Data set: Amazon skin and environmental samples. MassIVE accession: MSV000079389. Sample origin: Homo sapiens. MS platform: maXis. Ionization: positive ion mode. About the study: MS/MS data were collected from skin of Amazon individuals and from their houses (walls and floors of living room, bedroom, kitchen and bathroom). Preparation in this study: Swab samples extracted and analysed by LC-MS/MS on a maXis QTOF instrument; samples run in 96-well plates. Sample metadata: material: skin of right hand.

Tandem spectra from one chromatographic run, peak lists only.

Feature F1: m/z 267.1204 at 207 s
[
267.1225  100
251.1802  26
249.1481  23
249.0728  33
231.1344  18
225.1108  19
223.0990  22
209.0493  25
207.0289  21
197.0490  19
195.1003  20
189.0965  19
188.0509  24
187.1155  22
186.1125  20
184.1673  18
181.0831  21
179.1487  19
179.0742  28
149.0895  18
128.0903  20
87.0447  32
]

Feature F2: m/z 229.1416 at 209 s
[
229.1401  100
213.1257  24
212.1922  19
211.1451  31
178.2052  5
171.1352  20
169.1204  32
165.1292  22
149.0578  28
141.8226  3
138.0575  33
134.1036  26
117.0507  26
]

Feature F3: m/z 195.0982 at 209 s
[
195.1002  100
170.9635  23
152.9297  29
149.0554  27
149.0214  29
141.9718  28
133.0948  51
113.0611  38
]

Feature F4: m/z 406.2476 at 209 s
[
404.2600  70
402.4609  59
399.1376  65
382.7705  67
374.7077  59
343.1307  67
322.2148  59
243.1552  60
232.1020  63
211.1354  71
207.0716  72
188.0780  78
182.0891  69
179.0700  62
177.1146  61
168.1110  63
167.0713  100
153.0575  59
121.0614  62
111.0807  61
107.0900  71
91.0819  72
]

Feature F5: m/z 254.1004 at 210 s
[
254.0969  58
243.0685  22
239.1451  19
237.1538  16
219.2023  21
219.0981  17
217.0765  19
213.1142  23
201.0259  21
195.0753  28
193.9994  20
193.1226  20
186.1054  19
177.0915  31
173.0983  29
172.0956  100
167.1047  26
163.0791  19
159.0825  16
135.1208  16
95.0865  25
87.0457  20
]

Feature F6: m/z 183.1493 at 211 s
[
183.1509  100
176.0727  17
165.0940  14
159.9724  19
157.1387  18
156.1401  76
155.0761  22
153.0601  23
151.0401  22
149.1356  21
141.9590  21
141.0236  23
140.0126  14
137.0643  15
133.0651  20
127.0484  22
124.0479  21
120.0944  22
113.9645  18
97.9891  13
97.9703  20
96.9959  18
]

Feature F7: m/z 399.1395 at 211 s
[
399.1410  100
397.3407  12
397.2575  16
397.2100  15
397.1170  10
365.1134  14
339.1177  11
321.3127  14
279.1748  12
273.0996  10
270.0887  13
244.0770  13
243.0934  11
238.1532  10
205.1396  13
204.0746  20
191.0699  10
187.0735  11
183.0762  12
162.0678  10
151.0401  12
96.0817  10
]

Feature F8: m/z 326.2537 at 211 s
[
316.0886  30
310.1715  25
309.2260  100
303.2938  39
285.2784  73
273.1916  26
251.1909  27
239.1790  25
234.1693  25
231.0856  26
221.0932  26
205.0997  32
195.1142  28
191.1414  25
175.1331  48
173.1366  31
151.0768  31
123.1205  33
118.0942  26
117.0910  61
114.0993  32
94.0773  30
]

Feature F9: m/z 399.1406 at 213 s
[
399.1417  100
397.3051  6
397.1789  8
397.1516  8
397.1260  18
397.0932  8
391.1392  7
390.1451  12
369.1350  7
345.2662  8
341.9312  9
323.1754  7
292.2354  8
243.0715  9
239.1419  8
211.1105  6
207.0859  9
204.0751  22
204.0368  9
187.0389  11
137.0968  9
131.0682  7
]

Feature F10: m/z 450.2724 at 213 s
[
450.2686  91
420.2617  39
353.0971  39
323.1647  45
309.1183  44
268.1252  40
243.1533  66
229.1102  39
226.0781  51
201.0512  38
177.1135  71
175.0979  61
172.0909  37
164.1038  37
155.0983  39
137.0538  43
134.0891  69
133.0870  100
125.0818  39
102.0648  44
89.0605  86
86.1013  41
]

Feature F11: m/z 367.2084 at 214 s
[
367.2066  100
365.1895  21
350.1967  14
327.1294  11
310.2027  11
306.0952  11
305.0700  15
295.2097  11
265.1613  12
249.1436  13
247.1706  15
231.0552  11
222.0547  17
207.1374  12
197.0990  12
195.0944  11
195.0196  14
191.1055  13
177.0949  13
165.0755  11
159.0498  14
127.1132  16
]

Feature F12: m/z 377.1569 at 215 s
[
375.2314  75
358.2335  63
348.2574  51
314.0909  56
290.0948  55
284.1693  56
258.1734  54
224.1660  53
224.0738  51
205.1295  85
199.1473  95
193.1377  58
181.0826  56
174.0839  62
166.0654  52
163.0993  55
163.0759  87
160.1247  63
150.0643  58
138.0622  100
107.0509  65
95.0865  53
]

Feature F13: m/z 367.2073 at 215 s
[
367.2068  100
365.1903  22
365.1335  13
353.1382  16
352.2198  15
350.1707  15
341.2441  14
332.2299  14
311.2015  16
309.1113  12
285.1085  13
252.9772  13
249.0652  14
239.1265  12
227.1704  16
225.1076  13
225.0241  16
217.0764  13
179.0714  13
170.1068  16
163.0816  12
86.0976  17
]

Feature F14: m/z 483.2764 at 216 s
[
481.1796  65
445.8888  50
406.7437  51
378.1212  47
378.0516  49
359.1372  58
315.1277  54
305.0944  57
296.0677  47
294.6874  56
260.0662  47
249.1342  50
233.1268  60
233.0368  47
227.1734  46
210.1151  100
178.1176  52
172.1100  59
166.0913  63
133.0955  47
109.0991  57
89.0595  72
]

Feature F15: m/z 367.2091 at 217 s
[
367.2081  100
347.1714  40
332.1828  41
331.2089  31
324.0445  31
320.0985  42
319.1887  31
315.2160  33
295.2133  33
285.0313  36
277.1859  38
253.0879  38
251.1183  36
249.0935  42
234.0992  34
177.0897  30
175.1400  45
173.1279  34
157.0679  29
132.0648  46
115.0803  37
114.0950  34
]

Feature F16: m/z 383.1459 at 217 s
[
383.1438  100
381.1834  35
364.1200  38
347.2084  33
343.1234  31
340.0370  35
310.0838  37
287.1936  35
256.1046  35
252.1305  41
239.1143  38
229.0802  37
209.1124  37
208.1344  33
175.0243  35
161.1452  40
160.9939  34
155.0983  32
153.0920  40
152.0778  34
148.0547  41
123.0399  37
]

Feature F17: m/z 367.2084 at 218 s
[
367.2063  100
365.2335  24
350.2378  16
322.1042  20
308.1893  14
306.2171  19
296.1944  15
249.1782  17
249.1563  18
230.0230  18
212.0677  14
208.1000  14
195.0984  16
192.0742  13
185.1721  13
183.0223  16
153.1289  15
153.0010  14
136.1233  13
119.0856  14
94.0426  15
91.0553  17
]

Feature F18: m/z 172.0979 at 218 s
[
172.0986  97
155.1090  100
131.9254  30
124.0346  42
109.1012  34
107.0829  40
95.0826  32
87.0457  27
]

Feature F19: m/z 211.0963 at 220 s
[
211.0993  100
200.1024  17
195.1258  20
178.0301  29
175.1190  23
169.9798  26
166.1193  24
164.0681  24
155.0661  20
143.0849  21
143.0445  30
139.9796  10
138.1346  24
130.0869  19
126.0977  11
117.0701  20
109.1053  21
105.0691  21
95.0497  26
]

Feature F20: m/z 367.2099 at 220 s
[
367.2084  100
365.1917  13
353.1271  16
350.2266  10
335.1788  11
316.8594  10
289.0800  9
285.1018  9
275.1996  9
268.2653  13
257.1014  11
251.0867  10
243.0468  12
228.1213  9
216.0964  13
211.0701  14
190.1010  9
181.0990  11
177.1135  10
115.0782  13
101.0611  11
85.0658  10
]

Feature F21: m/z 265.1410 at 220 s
[
265.1417  100
258.1288  45
249.1566  51
249.1155  41
245.0375  50
229.1103  39
225.0808  39
223.1582  67
219.1432  50
206.0773  39
196.0594  51
183.1030  39
173.0547  39
171.1196  39
152.0582  49
151.1085  44
141.0495  57
127.0730  47
122.9851  39
95.0885  45
93.0734  44
81.0726  47
]

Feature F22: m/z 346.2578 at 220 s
[
327.1761  65
315.1116  67
314.0629  72
293.2252  72
289.1036  61
287.1295  61
285.1119  100
273.0830  80
257.1205  63
255.1225  60
251.1561  60
251.1214  66
231.0251  67
229.0712  60
181.0294  67
167.0944  70
161.1301  58
138.1019  64
132.1059  59
123.0755  57
113.0970  64
101.0611  70
]

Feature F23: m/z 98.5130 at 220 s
[
98.9834  100
98.0638  49
97.9674  29
]

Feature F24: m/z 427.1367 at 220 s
[
427.1346  100
393.2299  18
384.1603  16
377.1014  17
296.2012  19
290.1084  18
275.1171  16
253.0405  20
239.1481  22
229.0862  20
226.0632  19
224.0858  17
207.0888  17
204.9743  17
200.1446  18
172.1118  16
170.0783  21
161.0039  16
136.0769  17
133.0880  53
87.0502  19
80.0555  17
]

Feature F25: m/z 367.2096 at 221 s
[
367.2114  100
365.2674  15
365.1967  24
334.0876  15
323.1502  19
303.0697  18
295.1994  16
278.0264  18
275.2093  15
269.2266  15
265.1063  15
261.8406  17
238.0977  17
212.0879  16
212.0415  21
195.1445  22
193.1225  18
181.0855  16
173.1016  22
171.0649  17
121.0985  17
99.0823  21
]

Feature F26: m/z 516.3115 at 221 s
[
408.2404  63
406.2465  63
400.2124  64
388.1919  71
359.2312  64
277.1763  74
266.1723  72
261.1430  70
233.1571  72
213.1808  64
203.1113  89
188.2143  61
177.1189  60
173.0946  67
168.1006  69
163.0612  60
135.0814  100
133.0852  59
125.0617  59
84.0822  61
83.0514  58
79.0554  94
]

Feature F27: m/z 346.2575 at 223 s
[
346.2551  100
329.2397  12
293.2182  13
293.1467  16
278.0959  16
277.1751  12
275.2159  15
270.0590  12
267.1982  13
235.1344  13
214.1368  12
211.1364  13
170.0860  14
163.0434  12
155.1019  13
155.0710  12
142.1222  12
141.1486  13
133.1019  13
130.1253  13
123.0776  12
109.1011  12
]

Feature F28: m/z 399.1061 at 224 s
[
399.1073  100
397.3426  25
397.2594  29
397.1979  26
397.1668  23
383.1441  25
337.2165  21
325.2302  21
322.0899  35
298.0689  24
291.9976  25
285.1824  26
258.1001  21
223.1582  22
218.0513  38
204.0391  24
198.0548  29
194.1074  23
190.0736  22
169.0868  34
156.0952  30
80.0556  36
]

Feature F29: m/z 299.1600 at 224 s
[
299.1586  38
297.1703  31
283.2318  40
283.1472  35
281.1713  35
276.2592  29
275.2523  37
264.1718  29
258.2469  45
257.2465  100
239.2250  31
221.0753  40
219.1729  31
217.0531  42
209.1136  42
193.0839  33
187.0380  67
181.0509  35
153.9911  31
119.0834  40
107.0860  40
98.9836  30
]

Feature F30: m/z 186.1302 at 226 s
[
180.0438  46
164.1156  100
163.9460  85
163.1160  88
155.9835  76
145.9240  56
145.0963  73
133.0994  76
128.8586  59
127.0956  86
111.1184  51
110.0668  45
97.0996  59
95.0865  72
]

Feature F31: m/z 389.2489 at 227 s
[
389.2486  100
387.2557  9
387.2119  9
387.1535  9
360.1680  8
359.1463  14
343.1050  8
339.1212  8
327.1248  12
321.1095  8
312.1027  8
261.0886  9
240.0867  7
236.1233  8
210.0143  8
207.0717  11
202.1069  8
188.0808  7
167.1047  8
153.0521  9
149.0291  10
113.1351  10
]

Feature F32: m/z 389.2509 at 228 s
[
389.2524  100
359.1462  20
353.2392  5
329.1426  9
327.1240  11
319.0936  9
310.1363  6
300.1215  5
284.0689  6
269.0147  6
265.0870  6
230.1255  6
217.0589  5
191.0688  7
189.0527  6
181.0535  6
177.0632  6
175.0756  10
167.0507  5
149.0284  7
124.0545  6
93.0351  6
]

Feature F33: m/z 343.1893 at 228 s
[
341.2883  21
341.2596  20
335.1279  21
308.1579  19
297.1497  35
297.0778  29
295.0903  19
293.1027  19
281.0846  23
273.1488  21
257.1460  20
231.0645  100
209.0474  25
203.1455  23
191.0815  26
168.8051  19
163.0744  23
135.0792  21
133.0876  42
99.0843  20
98.9814  28
95.0497  20
]

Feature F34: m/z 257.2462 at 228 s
[
257.2433  76
241.1846  46
240.1714  44
239.1622  100
239.0897  37
238.1929  47
238.1622  43
237.0927  69
221.1529  92
221.0744  65
216.0636  44
194.1628  94
193.1542  46
179.1486  56
161.1351  39
155.1107  50
151.0718  57
127.1133  90
125.0618  41
113.0632  51
105.0325  45
83.0482  40
]

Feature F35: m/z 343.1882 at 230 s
[
341.2753  28
326.2114  25
316.6790  23
299.0858  20
298.2406  16
296.1226  16
283.0813  27
278.1824  20
267.1074  18
240.0744  16
231.0599  100
226.1768  17
213.1316  16
171.1144  20
170.9948  16
170.0213  17
165.0934  15
146.0705  15
145.0943  18
144.1046  19
133.0831  52
109.0638  35
]

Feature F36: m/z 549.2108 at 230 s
[
438.8601  51
417.7429  44
364.0707  47
340.1266  49
309.1918  48
307.0992  60
289.1747  45
289.0563  42
252.1653  42
225.1275  42
212.8734  41
194.1175  62
189.1292  49
185.1315  46
174.0683  57
173.1331  53
167.1051  100
164.1267  42
159.1158  44
122.9543  40
95.0857  50
83.0533  62
]

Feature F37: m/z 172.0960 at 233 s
[
162.0627  100
155.1034  31
150.0109  72
130.0076  51
114.0547  54
95.0827  54
81.0727  78
]

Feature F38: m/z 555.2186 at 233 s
[
542.8224  66
510.9018  69
405.2327  77
369.8672  72
369.2443  74
365.0351  67
335.1886  100
329.1399  69
283.1407  65
251.1626  79
246.1437  68
219.1408  79
177.0528  78
157.0981  78
143.0922  98
139.0733  67
137.0609  77
125.0570  79
105.0694  75
93.0726  98
83.0490  86
79.0573  82
]

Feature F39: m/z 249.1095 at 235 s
[
231.1340  61
215.1040  65
206.9288  54
205.0514  96
175.1375  100
165.0833  66
157.1253  79
149.1016  82
141.0756  73
137.9783  15
]

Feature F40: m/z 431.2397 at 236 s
[
389.1263  49
377.2361  54
368.2365  54
363.1043  51
327.2017  52
327.1226  50
320.1273  58
319.1139  100
309.1011  50
288.1311  79
279.1085  58
265.1714  64
245.1062  62
218.1559  57
199.1476  81
169.0246  51
143.1088  76
133.0860  59
127.1672  56
125.0041  50
114.0569  56
107.0675  81
]

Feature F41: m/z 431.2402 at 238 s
[
431.2435  46
429.2602  53
413.1480  46
411.0615  41
390.4557  37
389.2427  40
386.1699  43
381.0962  48
349.7098  40
341.1269  46
333.2201  52
319.1129  100
301.1109  40
233.0815  36
224.1424  43
210.9431  43
204.0789  37
187.1278  41
181.0516  57
169.0204  43
133.0880  44
124.9974  47
]

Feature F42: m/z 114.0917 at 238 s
[
114.3755  11
114.0919  100
113.9634  18
113.0252  19
]

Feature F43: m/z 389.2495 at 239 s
[
389.2508  100
387.2359  24
369.1382  9
357.1255  5
353.2578  6
352.1191  5
345.1960  5
337.1067  7
319.1069  5
310.1118  5
295.1381  6
281.0712  6
271.1514  5
264.0716  7
261.2138  6
238.0947  5
238.0548  5
191.1055  7
181.1605  6
167.0743  5
133.0673  5
119.0899  7
]

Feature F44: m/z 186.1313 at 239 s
[
186.1283  37
182.1304  39
169.0971  29
163.1139  100
145.1037  37
127.0953  33
103.0533  34
101.0571  26
95.0497  37
]

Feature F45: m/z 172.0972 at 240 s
[
172.0935  60
155.1082  47
153.1298  100
145.1254  29
135.1184  46
129.1476  62
125.9817  44
125.0929  55
114.0928  41
109.1053  66
103.0130  6
95.0943  88
]

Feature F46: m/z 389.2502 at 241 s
[
389.2493  100
387.2334  30
387.1469  12
368.1370  12
322.0899  15
301.0831  13
265.0740  15
256.1618  12
235.0370  14
233.1481  13
219.1110  16
219.0846  16
167.0702  26
165.1317  13
163.0750  14
162.0575  12
161.1301  13
151.1109  17
139.0497  15
124.0833  20
101.0631  16
95.0884  12
]

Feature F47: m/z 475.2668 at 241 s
[
475.2624  78
473.3549  53
473.1710  50
432.1638  56
400.1511  60
390.2433  55
385.1078  53
373.2314  53
363.1499  100
351.1237  50
309.0694  52
259.1039  79
231.0492  49
181.0482  60
179.0847  52
175.1189  65
171.1273  62
140.0384  50
133.0832  55
125.0151  50
100.0782  50
89.0612  54
]

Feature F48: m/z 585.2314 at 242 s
[
532.9094  59
422.2531  72
412.9418  64
393.2091  66
359.1421  90
341.1989  75
333.1837  67
317.1709  59
195.1018  62
193.1281  76
181.0509  71
167.1073  79
153.0920  69
151.0755  94
143.0856  100
125.0580  59
117.0679  65
107.0860  68
105.0684  78
93.0696  74
91.0549  99
79.0586  59
]

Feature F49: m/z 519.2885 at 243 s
[
516.3667  59
460.3060  57
453.2740  76
407.1669  69
369.1982  61
353.2019  58
323.1255  82
305.1605  61
299.1064  63
292.0961  80
291.1233  73
289.1727  86
279.1614  56
245.1465  58
161.0595  57
151.0767  100
149.0578  55
137.0782  55
135.1185  63
123.0535  62
119.0861  54
91.0534  66
]

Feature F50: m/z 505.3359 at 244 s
[
354.9637  79
305.2469  87
300.6762  55
299.1923  55
278.1923  54
242.1457  76
229.1494  68
195.1668  56
187.1169  82
166.0809  56
159.1401  88
155.1095  54
151.0993  69
149.0914  60
141.0755  59
135.1178  100
127.1155  62
121.1008  54
116.0762  74
105.0702  58
97.0663  61
83.0482  55
]

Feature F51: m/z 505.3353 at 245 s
[
502.9252  61
486.3058  56
416.9996  78
365.8709  53
325.1835  54
323.2597  76
306.2506  100
305.2435  91
287.2361  56
263.1701  53
221.1285  53
205.0853  55
202.1351  62
181.1070  52
157.0978  50
149.0602  53
148.1200  60
130.1572  53
127.1125  86
99.0783  50
97.0683  50
95.0846  53
]

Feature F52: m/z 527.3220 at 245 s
[
527.3171  100
496.0340  28
495.1002  29
411.2507  30
410.2651  28
405.8261  37
360.2307  29
346.7121  35
307.1884  32
259.1485  32
252.1305  35
251.1497  28
238.8069  30
221.1196  37
183.0982  29
177.1108  29
167.1047  28
155.0868  29
149.0991  34
83.0512  49
79.0572  32
77.0428  32
]

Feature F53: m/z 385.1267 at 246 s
[
357.1247  75
355.1157  99
351.1203  45
336.0786  41
324.0984  64
323.0910  64
305.0912  43
279.1317  42
276.2297  53
265.0872  47
265.0386  48
254.0663  50
224.0919  41
191.0714  47
189.0774  50
172.0963  41
165.1267  43
163.0462  42
153.0558  100
151.0394  45
123.0844  40
109.0992  48
]

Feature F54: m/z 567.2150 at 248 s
[
565.3401  46
561.3199  44
465.2763  55
462.6941  53
375.2308  60
355.1099  100
328.9448  44
324.0880  51
317.1779  45
307.1890  70
307.1507  47
293.1849  51
258.1525  42
205.0516  45
196.1238  45
175.1114  43
141.0734  44
129.0687  50
123.0814  42
105.0705  56
93.0691  59
91.0549  44
]

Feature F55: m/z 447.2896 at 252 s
[
447.2927  100
445.2887  13
445.1335  9
429.2963  4
414.1626  9
413.2002  9
371.2139  13
324.0695  13
291.1081  12
279.0583  6
240.0990  7
209.0158  15
189.0799  13
187.0081  7
162.0601  12
161.0569  14
]

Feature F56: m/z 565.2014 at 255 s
[
530.0632  62
497.2703  65
473.2989  64
424.0894  72
417.9014  79
369.7523  100
355.1181  79
323.0862  84
277.1720  73
270.1573  64
263.1389  73
220.1423  61
209.1423  65
201.1246  69
199.1531  64
185.1316  82
185.1018  68
181.0496  68
159.1211  64
155.0918  64
146.0922  85
132.0899  66
]

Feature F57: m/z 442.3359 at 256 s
[
442.3423  52
427.3297  24
426.3187  23
426.1674  9
425.3148  100
425.0929  18
424.7527  10
423.2627  15
423.1072  16
352.1266  33
329.2183  32
292.2218  26
269.1974  24
236.1050  26
233.1703  39
199.1278  29
176.1374  27
175.1311  37
127.0349  35
117.0955  45
115.0782  24
93.0638  7
]

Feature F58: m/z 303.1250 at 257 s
[
285.1052  23
285.0771  100
284.1560  39
270.0526  18
269.0865  18
269.0408  36
262.0982  12
258.0713  39
242.0560  40
234.1875  36
233.0783  23
226.1857  25
184.0862  37
169.0894  29
159.1226  23
147.1152  33
138.0622  38
122.0411  48
110.0209  4
109.0679  36
95.0885  37
]

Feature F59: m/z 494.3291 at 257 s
[
494.3307  100
477.3239  51
476.3221  66
469.2890  29
378.8829  35
315.2761  28
314.2688  57
296.2578  31
279.2509  27
278.2407  28
273.1847  28
233.0933  36
224.1121  35
205.1934  31
205.1393  36
203.1113  34
197.1917  30
197.1296  28
184.0941  28
175.1129  31
105.0670  31
79.0501  26
]

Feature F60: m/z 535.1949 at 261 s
[
533.1717  41
526.9697  40
502.2841  55
485.3513  50
444.2580  40
437.2878  41
423.1201  41
340.1255  40
334.3427  56
284.1129  44
239.1085  53
222.1440  48
199.0804  45
191.1526  45
183.1415  40
177.0567  42
169.1051  100
169.0837  64
163.1174  46
149.1017  42
137.0575  44
93.0716  51
]
